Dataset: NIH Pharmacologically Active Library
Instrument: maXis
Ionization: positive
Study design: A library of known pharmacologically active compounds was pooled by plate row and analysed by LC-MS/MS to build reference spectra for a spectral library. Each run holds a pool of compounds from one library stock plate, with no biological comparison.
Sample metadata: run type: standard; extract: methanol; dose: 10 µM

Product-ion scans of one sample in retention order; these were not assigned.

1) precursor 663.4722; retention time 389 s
107.963(1.6)
123.110(2.2)
309.202(3.0)
371.165(1.6)
375.179(1.9)
377.155(1.7)
378.025(1.6)
379.192(2.9)
379.300(1.8)
398.667(1.6)
423.911(2.1)
428.424(2.5)
437.240(1.6)
451.057(1.6)
467.728(1.7)
478.264(1.5)
481.250(1.8)
495.280(1.8)
510.437(1.6)
520.642(1.6)
534.259(1.7)
551.164(1.8)
605.178(2.1)
607.383(1.6)
629.448(1.5)
642.948(2.0)
657.897(1.6)
663.464(100.0)

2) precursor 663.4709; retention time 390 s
117.067(2.1)
155.074(2.0)
159.115(1.4)
251.088(1.5)
251.133(1.5)
277.968(1.5)
295.181(1.7)
301.734(1.8)
309.205(3.7)
314.066(1.8)
327.069(1.5)
331.182(1.8)
361.259(1.6)
410.204(1.5)
424.147(1.4)
451.929(1.4)
458.218(1.6)
473.784(1.4)
482.272(1.4)
489.962(1.5)
492.185(1.4)
499.587(1.4)
582.856(1.6)
596.529(1.5)
630.784(1.5)
659.098(1.7)
661.902(1.6)
663.466(100.0)

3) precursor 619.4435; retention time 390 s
156.948(2.3)
158.957(2.2)
173.079(2.6)
201.025(2.3)
219.179(2.9)
221.140(2.6)
261.102(2.6)
281.894(2.5)
296.204(2.3)
298.084(2.7)
305.195(2.2)
315.097(2.8)
331.193(3.1)
400.697(2.4)
437.228(2.3)
461.277(2.4)
462.805(2.6)
501.431(2.8)
521.920(2.3)
537.398(2.7)
541.457(2.9)
546.512(3.8)
552.578(2.6)
559.293(2.8)
560.499(2.7)
610.877(2.8)
617.151(2.3)
619.439(100.0)

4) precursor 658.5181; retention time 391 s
80.106(100.0)
125.024(87.1)
153.124(58.1)
177.112(72.6)
238.945(67.7)
239.173(64.5)
271.889(69.3)
280.213(69.3)
300.194(58.1)
305.240(91.9)
307.812(51.6)
309.217(50.0)
312.118(66.1)
318.249(58.1)
321.060(80.7)
371.154(50.0)
373.054(54.8)
373.154(61.3)
383.163(61.3)
427.412(83.9)
439.158(95.2)
452.429(74.2)
459.262(64.5)
503.126(54.8)
529.770(50.0)
551.348(56.4)
556.426(58.1)
656.418(53.2)

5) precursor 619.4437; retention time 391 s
171.017(1.1)
199.099(1.7)
219.170(1.3)
220.930(1.1)
232.904(1.3)
233.010(1.2)
306.946(1.3)
309.218(1.1)
325.987(1.2)
346.048(1.3)
399.857(1.2)
432.269(1.3)
437.232(2.0)
439.250(1.4)
452.551(1.6)
458.712(1.3)
462.150(1.3)
481.715(1.2)
486.690(1.4)
492.804(1.4)
527.775(1.2)
532.394(1.4)
558.268(1.2)
573.976(1.2)
602.494(1.9)
609.442(1.4)
617.410(1.2)
619.440(100.0)

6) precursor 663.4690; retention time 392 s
175.951(15.0)
194.001(15.3)
204.989(13.1)
225.034(11.6)
292.240(15.0)
298.277(12.5)
306.249(13.5)
309.207(11.9)
325.114(17.7)
325.196(11.0)
329.254(10.4)
330.918(10.7)
360.895(13.8)
377.172(22.0)
394.324(13.5)
405.184(10.7)
425.181(14.7)
454.781(13.1)
495.299(12.2)
496.403(15.6)
525.372(12.5)
545.740(11.6)
562.706(11.9)
578.271(12.8)
609.383(11.6)
622.388(11.6)
645.308(14.1)
663.461(100.0)

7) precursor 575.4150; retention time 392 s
101.058(2.6)
184.890(2.7)
189.158(2.6)
189.205(3.2)
215.056(2.3)
224.154(3.1)
252.873(3.1)
262.897(2.2)
264.031(2.6)
276.728(2.2)
298.909(2.5)
324.024(2.3)
338.356(2.8)
371.380(2.3)
381.058(2.3)
387.947(2.8)
393.219(6.2)
394.205(2.4)
395.230(3.1)
405.384(2.4)
427.264(2.5)
464.858(2.2)
473.237(2.3)
475.757(2.5)
487.529(2.5)
539.069(2.7)
562.206(3.1)
575.411(100.0)

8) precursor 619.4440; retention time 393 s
98.958(4.6)
136.092(5.1)
180.984(6.2)
184.884(5.5)
233.186(5.4)
275.184(6.2)
289.158(4.8)
296.269(5.5)
309.220(4.8)
342.771(6.2)
349.123(6.3)
386.987(4.6)
391.302(5.1)
403.358(5.4)
406.302(4.9)
407.920(6.3)
418.887(4.8)
431.735(6.6)
437.218(6.5)
439.382(6.5)
455.129(4.8)
467.888(7.5)
488.513(6.3)
507.151(5.4)
555.570(6.5)
562.285(7.0)
617.417(5.6)
619.437(100.0)

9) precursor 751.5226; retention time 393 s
117.090(26.6)
133.083(20.3)
199.048(22.9)
253.063(22.9)
301.133(24.5)
332.817(19.8)
341.846(18.8)
364.431(22.4)
387.190(18.2)
416.191(20.8)
420.122(25.0)
470.336(21.4)
487.726(25.0)
505.181(18.8)
554.417(22.9)
563.074(28.1)
653.315(38.0)
660.948(21.4)
695.344(41.7)
703.031(19.3)
707.502(22.9)
708.456(22.4)
709.235(19.8)
709.377(100.0)
710.387(39.6)
711.382(76.6)
738.677(20.3)
742.892(19.3)

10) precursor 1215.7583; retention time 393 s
133.985(17.6)
166.163(17.2)
297.864(15.5)
369.013(13.3)
393.170(16.7)
394.221(14.2)
425.217(12.4)
433.818(13.7)
438.265(18.9)
442.764(14.2)
453.161(17.2)
461.495(14.6)
462.731(12.0)
531.920(21.0)
553.357(12.9)
554.398(13.3)
684.988(25.8)
693.527(16.3)
719.790(20.6)
763.865(13.7)
772.941(13.3)
819.854(15.0)
835.590(15.0)
836.108(13.7)
978.172(15.5)
1052.852(15.9)
1100.750(18.9)
1215.752(100.0)

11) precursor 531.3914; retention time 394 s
66.021(3.0)
115.017(2.3)
144.022(2.4)
195.197(2.2)
217.053(2.0)
225.213(2.8)
235.068(2.6)
267.056(2.2)
270.136(2.0)
332.930(2.4)
341.942(1.9)
349.178(2.1)
365.747(2.8)
388.123(2.5)
395.177(2.5)
400.481(2.0)
412.492(2.1)
423.769(1.9)
431.123(2.1)
443.719(2.4)
459.483(2.2)
477.242(2.6)
483.275(2.1)
490.914(2.2)
495.830(2.7)
498.399(2.0)
529.655(2.5)
531.384(100.0)

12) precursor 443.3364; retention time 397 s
102.004(3.1)
115.838(2.1)
118.974(4.3)
165.093(5.0)
221.158(3.6)
223.104(3.4)
230.919(3.9)
231.091(3.2)
240.835(3.8)
246.845(4.1)
261.076(3.8)
261.129(2.5)
262.132(3.8)
314.902(3.3)
321.842(3.9)
326.972(5.8)
333.784(3.7)
345.370(2.7)
361.837(2.7)
398.139(2.8)
401.111(4.2)
408.387(3.5)
419.177(4.6)
422.300(4.2)
436.496(2.5)
440.393(4.2)
441.283(2.3)
443.332(100.0)

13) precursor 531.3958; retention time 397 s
105.001(84.9)
113.136(73.6)
133.088(64.2)
140.141(92.5)
142.935(71.7)
163.145(92.5)
184.898(66.0)
229.918(75.5)
255.084(71.7)
262.871(81.1)
263.155(73.6)
295.299(69.8)
321.931(71.7)
324.253(58.5)
341.163(66.0)
349.187(69.8)
352.258(100.0)
359.169(100.0)
362.932(67.9)
370.016(69.8)
379.242(75.5)
420.768(56.6)
433.172(92.5)
457.825(67.9)
463.328(81.1)
470.069(56.6)
484.444(86.8)
511.455(75.5)

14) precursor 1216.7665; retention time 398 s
105.909(36.8)
288.922(34.5)
301.123(63.2)
357.139(36.8)
369.775(48.3)
434.897(48.3)
522.693(54.0)
528.644(52.9)
542.837(33.3)
543.951(34.5)
553.395(48.3)
574.710(33.3)
641.516(33.3)
647.874(39.1)
665.347(49.4)
674.165(37.9)
683.313(50.6)
699.737(46.0)
704.774(50.6)
733.268(57.5)
773.163(33.3)
819.075(44.8)
944.002(51.7)
994.344(41.4)
1081.226(34.5)
1121.125(33.3)
1193.397(48.3)
1216.761(100.0)

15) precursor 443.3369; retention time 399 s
93.067(4.9)
119.085(4.6)
140.917(4.7)
156.069(3.9)
167.024(4.8)
184.893(5.3)
200.066(4.0)
203.113(4.0)
209.102(6.2)
220.147(4.3)
231.827(4.0)
232.115(4.1)
245.107(4.5)
255.851(6.8)
261.128(8.1)
266.186(3.7)
266.819(3.8)
272.125(4.0)
311.264(4.0)
312.238(3.8)
326.191(5.4)
358.739(5.3)
365.150(3.8)
365.953(5.8)
402.484(5.3)
430.491(4.7)
441.308(4.4)
443.332(100.0)

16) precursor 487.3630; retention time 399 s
128.949(14.9)
131.043(14.9)
177.093(14.5)
180.954(14.5)
241.134(14.9)
243.110(10.7)
277.103(14.5)
283.015(12.5)
301.745(15.6)
318.004(13.1)
318.771(15.6)
323.118(13.8)
331.899(11.1)
333.199(12.8)
336.762(14.2)
341.225(11.1)
357.169(14.2)
365.154(12.8)
368.348(11.8)
391.668(9.7)
399.280(13.8)
402.264(13.8)
402.771(16.3)
419.165(9.0)
472.956(9.0)
485.334(11.8)
485.698(14.9)
487.359(100.0)

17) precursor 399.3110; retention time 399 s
109.097(7.8)
133.914(6.7)
149.133(7.6)
154.037(7.6)
168.075(9.2)
176.939(10.1)
200.086(7.1)
205.200(8.2)
206.886(3.8)
209.111(7.6)
210.884(4.2)
215.079(8.0)
217.101(8.8)
227.913(5.2)
231.212(8.4)
262.303(1.9)
295.218(7.1)
296.128(6.7)
301.102(7.8)
311.876(8.6)
342.351(5.9)
352.176(9.2)
353.249(5.7)
387.034(8.2)
393.178(1.7)
393.980(8.0)
396.421(5.9)
399.308(100.0)

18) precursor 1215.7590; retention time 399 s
226.947(100.0)
239.123(68.5)
313.160(63.0)
343.211(57.4)
374.813(66.7)
421.270(85.2)
459.147(57.4)
533.735(63.0)
551.422(66.7)
557.727(70.3)
588.713(59.3)
599.127(63.0)
625.366(72.2)
635.255(70.3)
646.476(64.8)
773.611(63.0)
810.904(59.3)
821.771(57.4)
828.672(57.4)
858.659(68.5)
884.365(59.3)
908.872(59.3)
937.567(55.6)
1097.650(68.5)
1120.418(57.4)
1135.560(57.4)
1213.594(64.8)
1213.704(59.3)

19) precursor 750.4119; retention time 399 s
124.055(17.6)
131.068(21.1)
175.998(17.1)
243.157(19.1)
260.161(16.6)
287.985(16.6)
311.103(20.6)
313.167(20.6)
371.188(23.6)
380.825(24.1)
389.218(23.1)
391.846(25.6)
441.300(24.6)
488.184(17.6)
492.804(17.1)
557.985(18.6)
571.836(20.1)
595.411(19.6)
598.757(18.6)
611.940(21.1)
693.343(22.6)
695.350(29.2)
709.370(100.0)
710.383(31.7)
711.384(78.9)
712.359(55.8)
712.394(31.2)
713.403(22.6)

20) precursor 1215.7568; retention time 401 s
107.969(18.5)
344.919(17.5)
374.300(17.5)
388.794(16.9)
451.074(19.6)
537.402(18.5)
538.431(19.0)
553.393(25.9)
554.394(20.6)
591.807(19.0)
666.132(19.0)
676.063(16.4)
716.686(17.5)
727.860(21.7)
733.547(21.2)
745.781(23.8)
777.096(19.0)
788.071(19.0)
832.923(19.6)
943.983(16.4)
946.681(24.3)
957.983(20.6)
1039.070(20.1)
1056.206(19.6)
1099.687(20.6)
1204.926(16.9)
1213.786(18.0)
1215.758(100.0)

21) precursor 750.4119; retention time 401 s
271.095(23.8)
301.127(18.0)
317.202(18.0)
321.088(22.2)
351.078(19.6)
352.336(18.5)
355.276(49.7)
385.187(39.2)
387.214(20.1)
396.048(25.9)
398.906(24.3)
399.116(28.1)
409.800(19.6)
454.725(18.0)
489.151(22.2)
547.060(20.6)
563.475(19.0)
601.643(20.6)
653.290(22.2)
654.301(19.0)
693.342(54.5)
694.345(22.8)
702.756(23.8)
709.385(100.0)
710.375(61.4)
711.372(31.7)
712.375(66.7)
726.540(19.0)

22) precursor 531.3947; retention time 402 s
97.097(60.2)
105.000(100.0)
113.023(50.0)
175.958(42.0)
189.054(38.6)
197.110(72.7)
203.993(53.4)
217.050(42.0)
226.119(67.0)
238.889(61.3)
242.914(42.0)
245.137(54.5)
261.163(45.5)
265.118(40.9)
278.844(36.4)
301.053(43.2)
307.120(47.7)
324.227(39.8)
326.112(77.3)
361.852(60.2)
363.042(46.6)
367.702(52.3)
369.732(39.8)
427.267(52.3)
427.387(42.0)
448.832(37.5)
479.235(47.7)
493.249(45.5)

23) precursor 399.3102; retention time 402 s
84.934(17.0)
121.100(19.4)
125.103(13.8)
133.097(17.0)
164.012(10.1)
191.979(16.6)
213.054(14.6)
217.097(14.6)
217.194(19.0)
226.128(13.4)
240.186(16.6)
254.125(13.8)
264.134(14.2)
287.124(14.6)
290.273(10.5)
292.280(16.2)
294.186(13.0)
325.074(11.7)
340.354(10.9)
342.258(11.7)
343.999(6.9)
357.138(14.6)
380.836(14.6)
381.419(17.0)
396.159(15.8)
396.409(6.5)
397.186(19.8)
399.306(100.0)

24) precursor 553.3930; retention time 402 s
129.070(20.5)
140.894(16.9)
240.856(16.1)
250.149(14.2)
255.227(15.4)
270.856(13.8)
277.142(15.4)
283.125(23.2)
283.336(20.5)
299.849(12.6)
305.152(14.6)
312.167(13.4)
313.179(100.0)
313.706(13.4)
314.174(15.0)
314.203(15.7)
315.190(13.0)
316.122(18.5)
366.802(16.5)
426.317(15.4)
476.968(21.7)
507.173(16.9)
525.129(18.9)
535.704(16.5)
537.904(17.7)
550.617(24.0)
551.629(17.3)
553.401(13.0)

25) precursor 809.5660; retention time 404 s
117.095(18.1)
118.904(20.9)
132.987(22.6)
135.007(25.4)
184.892(23.2)
254.185(29.9)
286.157(33.9)
304.958(19.2)
310.204(22.0)
348.294(23.7)
363.053(26.6)
400.796(23.7)
401.996(17.5)
441.299(24.3)
443.229(16.9)
466.442(18.1)
501.755(18.1)
508.793(16.4)
537.388(23.2)
538.362(27.1)
554.398(16.9)
581.318(31.6)
587.694(19.8)
597.121(19.2)
659.225(22.6)
692.013(19.8)
747.276(16.9)
809.554(100.0)

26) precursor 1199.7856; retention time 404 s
219.173(63.6)
250.180(71.2)
313.174(45.5)
358.272(68.2)
537.378(48.5)
538.387(51.5)
540.780(53.0)
553.372(43.9)
610.940(60.6)
616.764(48.5)
630.702(72.7)
662.781(56.1)
678.736(45.5)
711.261(43.9)
762.875(53.0)
809.662(48.5)
837.052(47.0)
842.624(68.2)
879.930(51.5)
915.218(43.9)
923.559(75.7)
937.396(100.0)
971.882(57.5)
978.128(75.7)
979.573(57.5)
1001.447(63.6)
1006.777(60.6)
1197.729(54.5)

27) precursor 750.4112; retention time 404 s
199.037(17.7)
209.128(16.9)
215.119(15.6)
220.924(19.3)
294.835(20.6)
331.160(19.8)
333.060(18.1)
392.251(17.7)
441.270(16.1)
462.303(17.7)
464.973(18.1)
503.138(23.9)
607.315(14.8)
618.723(21.4)
654.292(14.8)
656.535(15.6)
691.578(15.6)
693.327(46.9)
693.362(26.8)
694.371(20.6)
695.268(14.8)
704.509(17.7)
706.095(18.5)
709.380(100.0)
709.510(20.6)
710.382(44.4)
711.374(75.7)
712.383(29.6)

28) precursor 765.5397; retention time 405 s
178.161(6.8)
190.111(6.7)
197.009(7.6)
237.154(7.8)
244.782(6.8)
254.188(7.6)
275.904(7.4)
289.168(10.3)
320.799(8.2)
371.801(6.5)
418.256(7.6)
426.724(7.2)
431.366(7.6)
439.832(6.7)
451.822(7.0)
482.758(9.3)
496.064(6.8)
537.393(12.5)
551.029(8.6)
556.438(6.8)
582.335(6.8)
593.731(6.8)
632.483(7.6)
663.868(6.8)
700.771(8.0)
735.505(8.2)
763.429(7.2)
765.529(100.0)

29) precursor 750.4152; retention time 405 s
131.935(13.1)
163.109(13.1)
184.165(12.2)
185.993(15.1)
269.099(12.8)
300.911(13.4)
356.920(12.5)
387.205(19.2)
413.280(15.4)
417.117(14.8)
468.309(14.5)
473.172(12.2)
488.909(12.5)
513.391(13.7)
553.400(15.1)
622.382(13.7)
656.311(16.3)
686.035(13.1)
689.240(13.4)
693.337(31.1)
707.396(15.7)
709.378(100.0)
710.383(59.6)
710.442(32.8)
711.383(50.6)
712.376(15.7)
713.357(17.4)
716.467(12.2)

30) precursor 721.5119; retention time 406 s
123.115(7.8)
134.089(6.1)
135.121(5.4)
256.855(7.0)
314.200(7.2)
340.325(5.7)
371.161(5.4)
401.813(6.0)
409.155(4.4)
411.154(4.5)
413.220(5.0)
419.238(4.4)
432.869(6.2)
447.000(6.5)
468.133(5.5)
471.403(4.5)
525.257(6.2)
529.733(4.4)
538.399(6.4)
556.284(5.5)
583.133(6.7)
601.419(5.1)
639.330(6.1)
640.936(5.1)
662.961(4.5)
685.447(4.7)
714.072(4.8)
721.504(100.0)

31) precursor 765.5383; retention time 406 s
201.954(9.6)
226.949(8.2)
250.155(6.9)
250.194(8.0)
252.184(8.0)
315.167(7.3)
324.816(6.5)
330.932(14.7)
379.145(8.2)
409.071(7.6)
456.842(8.7)
467.130(6.9)
469.103(6.7)
485.877(6.9)
516.318(7.1)
538.395(7.1)
554.389(6.2)
564.208(7.3)
565.182(6.7)
570.285(6.2)
580.253(7.6)
621.916(6.5)
623.480(10.0)
629.004(7.8)
645.444(6.7)
722.431(6.7)
761.386(7.8)
765.530(100.0)

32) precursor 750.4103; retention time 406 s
133.083(13.9)
151.162(11.9)
170.912(13.9)
214.154(13.9)
216.919(16.3)
311.113(12.6)
333.050(10.9)
342.027(11.2)
345.399(11.6)
349.224(13.9)
350.236(15.0)
364.872(14.3)
383.163(12.2)
389.222(11.9)
496.819(16.0)
521.687(17.3)
522.210(11.6)
632.438(12.2)
654.311(11.2)
677.308(11.6)
692.049(15.3)
693.359(19.0)
694.362(12.9)
695.358(15.0)
708.366(20.4)
709.381(100.0)
710.384(44.6)
711.370(74.9)

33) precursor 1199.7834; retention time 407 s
273.187(19.9)
279.144(16.2)
301.150(17.3)
315.114(16.2)
357.146(20.4)
376.912(18.3)
471.230(20.4)
483.432(18.3)
485.434(23.0)
509.350(19.9)
537.398(18.8)
553.410(17.3)
587.004(16.7)
604.077(16.7)
606.707(22.0)
686.408(18.8)
700.921(16.7)
732.001(20.4)
732.470(22.5)
747.010(27.8)
914.207(25.1)
924.558(20.9)
963.480(19.4)
999.351(22.5)
1016.806(17.3)
1197.761(20.4)
1197.835(17.3)
1199.779(100.0)

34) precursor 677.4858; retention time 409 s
126.831(2.1)
155.967(2.4)
221.131(2.0)
260.064(2.4)
291.115(2.0)
295.187(1.9)
315.122(1.9)
320.850(2.0)
349.169(2.0)
391.149(2.1)
416.825(1.9)
445.369(2.0)
473.290(2.0)
476.782(1.9)
481.267(2.4)
482.321(2.0)
491.554(2.7)
505.204(2.0)
520.416(1.9)
532.045(2.3)
551.310(2.4)
558.663(1.9)
567.338(2.0)
569.868(2.0)
599.956(1.9)
645.647(2.8)
674.595(1.9)
677.480(100.0)

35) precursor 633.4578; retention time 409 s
71.096(6.6)
173.043(4.8)
196.940(6.1)
197.049(5.5)
206.940(4.0)
208.093(7.7)
219.147(5.4)
307.983(4.6)
311.135(4.2)
333.384(5.2)
341.876(5.5)
349.142(4.0)
356.233(4.2)
422.984(4.2)
424.779(6.4)
429.072(5.2)
437.243(5.2)
438.424(6.8)
454.922(4.1)
503.680(4.6)
504.538(5.5)
587.367(4.2)
589.337(4.1)
594.824(5.0)
605.880(5.0)
625.799(4.5)
630.434(5.0)
633.451(100.0)

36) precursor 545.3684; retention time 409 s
155.821(14.6)
165.054(13.5)
195.089(15.3)
234.873(22.1)
243.188(15.7)
244.114(10.7)
266.166(12.5)
301.130(11.7)
327.022(10.0)
331.755(12.8)
341.130(11.4)
344.081(12.1)
359.136(8.2)
375.893(12.1)
396.731(12.5)
414.070(10.7)
414.208(12.8)
424.377(9.6)
435.370(11.4)
447.931(11.4)
452.217(11.7)
472.230(12.8)
485.255(9.3)
487.248(14.9)
513.623(14.2)
527.231(10.3)
543.450(10.7)
545.366(100.0)

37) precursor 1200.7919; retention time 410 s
114.974(68.6)
219.173(88.0)
260.145(47.7)
261.186(52.2)
312.090(53.7)
312.168(53.7)
313.178(100.0)
329.168(77.6)
337.697(55.2)
374.301(56.7)
389.289(55.2)
423.844(62.7)
524.214(56.7)
535.655(50.7)
537.402(47.7)
543.445(52.2)
554.427(62.7)
565.231(56.7)
580.657(47.7)
719.007(50.7)
798.601(55.2)
805.630(50.7)
921.251(55.2)
921.614(52.2)
922.567(61.2)
937.556(65.7)
1120.033(52.2)
1196.191(76.1)

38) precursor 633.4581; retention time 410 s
132.870(2.5)
140.896(3.2)
158.963(3.2)
173.008(3.2)
189.048(2.9)
214.877(3.0)
310.218(2.6)
314.196(2.4)
339.796(2.9)
365.914(3.6)
366.932(2.7)
372.858(3.2)
397.257(3.5)
421.212(2.5)
430.747(3.4)
437.233(4.7)
446.751(2.9)
491.399(3.0)
514.691(2.6)
532.531(2.7)
533.390(2.8)
533.597(3.0)
551.403(2.6)
570.456(2.5)
593.333(3.5)
597.452(2.8)
631.147(2.6)
633.453(100.0)

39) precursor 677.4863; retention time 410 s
84.105(9.5)
115.077(8.1)
116.912(7.4)
129.981(9.9)
162.916(7.4)
190.117(10.4)
257.927(10.6)
259.211(8.3)
262.167(8.3)
289.121(9.0)
298.916(7.9)
304.089(8.3)
307.103(13.1)
312.779(9.7)
314.111(7.2)
356.424(7.9)
363.763(8.6)
387.907(9.3)
404.202(9.5)
463.022(6.8)
528.785(9.5)
532.995(10.4)
545.046(14.2)
557.406(9.3)
626.067(7.7)
643.917(8.3)
673.498(7.4)
677.479(100.0)

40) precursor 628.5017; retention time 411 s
107.960(66.7)
115.079(63.6)
133.085(89.4)
134.089(63.6)
142.942(50.0)
158.102(63.6)
177.101(51.5)
203.976(47.0)
216.924(51.5)
219.170(65.1)
221.131(68.2)
239.141(71.2)
299.164(65.1)
304.881(53.0)
320.864(53.0)
335.164(71.2)
339.132(71.2)
348.904(48.5)
358.302(86.4)
381.777(57.6)
396.773(53.0)
423.868(48.5)
458.894(69.7)
520.342(56.1)
589.422(59.1)
599.375(57.6)
625.629(53.0)
626.383(100.0)

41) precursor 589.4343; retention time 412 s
185.889(2.1)
219.918(1.7)
231.090(2.3)
234.961(2.5)
289.327(1.9)
300.790(2.0)
301.122(2.2)
302.134(2.6)
303.288(2.2)
374.015(1.8)
381.986(1.8)
386.113(2.1)
393.181(2.1)
447.298(1.8)
450.139(1.7)
474.167(2.2)
522.722(1.8)
537.474(2.2)
539.631(1.9)
545.370(2.0)
545.863(2.2)
546.361(2.3)
551.289(2.7)
554.064(2.6)
579.446(2.1)
586.183(2.0)
587.451(2.0)
589.426(100.0)

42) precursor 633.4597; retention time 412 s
120.986(91.8)
184.878(60.7)
189.092(60.7)
200.999(77.0)
219.172(55.7)
245.736(60.7)
258.848(55.7)
259.098(52.5)
279.100(62.3)
309.983(68.9)
313.187(62.3)
316.875(59.0)
347.158(100.0)
350.917(52.5)
355.181(86.9)
384.722(65.6)
401.162(82.0)
428.782(60.7)
437.243(64.0)
455.986(52.5)
481.132(55.7)
489.480(73.8)
520.672(67.2)
544.167(55.7)
575.286(60.7)
585.383(59.0)
589.808(65.6)
599.008(60.7)

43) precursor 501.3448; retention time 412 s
155.041(58.4)
158.959(48.6)
164.106(54.2)
167.085(44.5)
205.194(47.2)
248.881(44.5)
266.815(34.7)
276.343(47.2)
277.141(100.0)
278.173(57.0)
283.128(59.7)
284.821(45.8)
300.811(12.5)
363.162(43.1)
376.787(54.2)
379.155(41.7)
384.359(69.4)
416.177(48.6)
437.052(20.8)
464.076(51.4)
494.956(31.9)
497.368(70.9)
499.412(34.7)

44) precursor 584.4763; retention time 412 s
102.086(45.5)
123.114(63.6)
133.086(61.1)
167.144(72.7)
195.114(44.1)
196.799(55.9)
199.146(72.7)
216.124(71.5)
218.166(51.9)
230.174(57.1)
252.885(65.0)
272.831(45.5)
284.281(68.8)
292.848(46.7)
301.139(45.5)
309.191(44.1)
347.967(46.7)
359.206(58.4)
368.351(100.0)
371.229(94.8)
382.216(44.1)
395.351(46.7)
406.907(54.5)
407.252(44.1)
509.353(63.6)
579.624(50.7)
581.345(46.7)
582.864(68.8)

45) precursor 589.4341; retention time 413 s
101.095(4.2)
111.110(5.1)
136.171(3.3)
171.066(4.1)
207.900(4.6)
246.126(4.3)
260.138(3.3)
280.075(4.0)
308.217(3.3)
342.980(3.4)
360.233(4.3)
374.735(3.3)
390.817(3.5)
393.196(4.0)
396.738(3.6)
425.233(5.1)
433.382(3.4)
442.650(3.3)
465.252(4.0)
485.741(3.4)
499.666(4.7)
501.340(3.3)
549.390(3.3)
556.100(4.6)
556.358(3.3)
574.637(3.4)
584.744(3.4)
589.427(100.0)

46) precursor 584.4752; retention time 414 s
123.117(64.4)
133.081(51.7)
163.910(35.6)
189.160(46.0)
202.169(46.0)
219.190(41.4)
237.194(57.5)
254.118(37.9)
258.084(50.6)
270.178(56.3)
278.894(51.7)
284.187(67.8)
285.040(40.2)
298.276(39.1)
311.285(42.5)
328.308(36.8)
343.213(50.6)
346.788(43.7)
358.976(40.2)
368.347(100.0)
370.352(36.8)
385.175(37.9)
496.845(70.1)
507.276(36.8)
517.404(70.1)
561.379(36.8)
582.268(42.5)
582.361(50.6)

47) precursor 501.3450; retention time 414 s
120.051(70.8)
122.989(75.4)
171.118(36.9)
208.107(76.9)
215.145(56.9)
253.101(46.2)
272.138(64.6)
276.890(21.5)
298.812(53.8)
308.961(63.1)
350.150(40.0)
352.814(72.3)
363.133(78.5)
383.162(41.5)
398.385(43.1)
399.243(84.6)
431.313(46.2)
437.194(47.7)
437.415(47.7)
448.136(56.9)
457.339(50.8)
482.242(61.5)
494.819(41.5)
495.036(63.1)
499.310(67.7)
499.346(49.2)
499.384(100.0)
499.444(33.8)

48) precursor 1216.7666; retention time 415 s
200.864(56.4)
306.887(48.2)
313.176(100.0)
327.234(36.5)
377.859(42.3)
480.217(38.8)
501.787(45.9)
517.101(36.5)
539.004(41.2)
553.349(43.5)
555.397(41.2)
557.040(65.8)
577.729(45.9)
579.060(38.8)
628.730(41.2)
646.926(50.6)
685.447(47.0)
703.796(38.8)
709.150(44.7)
778.740(37.6)
808.632(38.8)
912.878(42.3)
930.510(38.8)
946.210(48.2)
1200.750(38.8)
1207.083(37.6)
1213.717(38.8)
1216.758(76.5)

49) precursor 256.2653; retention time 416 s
46.909(88.3)
54.065(58.3)
91.054(63.3)
91.977(60.0)
92.871(88.3)
97.101(63.3)
102.092(83.3)
128.059(100.0)
139.050(90.0)
156.076(66.6)
156.166(66.6)
156.889(70.0)
158.092(78.3)
162.012(81.7)
167.080(68.3)
169.982(70.0)
170.099(78.3)
170.850(66.6)
171.108(91.7)
172.114(93.3)
173.126(95.0)
183.089(60.0)
184.130(73.3)
192.200(93.3)
200.195(85.0)
211.124(71.7)
228.240(78.3)
231.199(60.0)

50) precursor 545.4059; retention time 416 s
124.090(13.3)
175.823(15.4)
217.033(15.8)
235.282(14.0)
251.921(12.3)
283.255(13.3)
285.235(18.6)
299.088(17.2)
303.128(14.7)
314.111(18.2)
314.948(13.0)
331.214(16.8)
335.258(9.8)
375.306(10.9)
406.293(16.8)
414.482(13.3)
429.277(11.2)
435.780(14.0)
475.248(10.9)
477.272(11.6)
489.305(10.5)
493.293(11.9)
505.310(13.0)
505.377(11.9)
508.384(10.2)
525.179(14.0)
543.351(21.4)
545.404(100.0)

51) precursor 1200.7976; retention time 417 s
172.036(53.7)
220.170(46.3)
304.905(40.0)
343.187(40.0)
355.834(40.0)
367.206(60.0)
403.078(41.2)
443.882(45.0)
455.383(55.0)
476.290(46.3)
477.685(53.7)
506.770(41.2)
513.278(47.5)
537.396(100.0)
538.397(66.3)
538.851(57.5)
553.391(46.3)
591.748(43.7)
764.089(45.0)
768.900(68.7)
786.361(40.0)
810.788(47.5)
911.223(41.2)
916.470(43.7)
940.285(50.0)
1177.522(40.0)
1184.965(50.0)
1197.699(42.5)
